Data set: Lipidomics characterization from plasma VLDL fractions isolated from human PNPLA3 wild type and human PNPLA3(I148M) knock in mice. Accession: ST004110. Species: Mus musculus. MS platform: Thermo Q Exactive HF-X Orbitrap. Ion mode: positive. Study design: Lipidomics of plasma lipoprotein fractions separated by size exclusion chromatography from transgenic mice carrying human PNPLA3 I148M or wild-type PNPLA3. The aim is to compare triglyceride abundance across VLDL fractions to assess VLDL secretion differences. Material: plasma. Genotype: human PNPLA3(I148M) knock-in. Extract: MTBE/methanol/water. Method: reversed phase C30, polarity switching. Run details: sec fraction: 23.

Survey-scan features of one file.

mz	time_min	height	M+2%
339.2139	19.42	1.4e5	-
281.2335	19.42	1.3e5	-
686.6563	19.42	1.2e5	-
213.1710	19.43	1.8e5	-
252.1448	19.43	1.6e5	-
323.2191	19.43	1.4e5	-
659.5139	19.43	1.3e5	-
414.2698	19.45	1.7e5	-
338.2175	19.45	1.6e5	-
289.1165	19.45	1.5e5	-
341.1570	19.45	1.5e5	-
365.1923	19.45	1.4e5	-
281.1597	19.45	1.4e5	-
337.1604	19.45	1.2e5	-
279.1575	19.45	1.2e5	-
364.3053	19.45	1.1e5	-
369.2977	19.46	2.2e5	-
283.1874	19.46	1.6e5	-
286.2376	19.46	1.4e5	-
270.1558	19.46	1.3e5	-
840.7081	19.48	2.2e5	-
345.1884	19.48	2.1e5	-
281.1722	19.48	1.8e5	-
267.1568	19.48	1.8e5	-
592.5677	19.48	1.3e5	-
357.1519	19.48	1.2e5	-
257.1145	19.49	1.1e5	-
562.5757	19.52	1.8e5	-
293.1722	19.52	1.4e5	-
228.1457	19.54	1.2e5	-
726.6114	19.55	2.0e5	-
327.1776	19.55	1.8e5	-
224.8915	19.55	1.6e5	-
295.2492	19.56	1.9e5	-
245.1608	19.56	1.6e5	-
222.1348	19.56	1.5e5	-
430.3643	19.56	1.5e5	-
667.6633	19.56	1.4e5	-
672.5265	19.56	1.3e5	-
315.1224	19.56	1.3e5	-
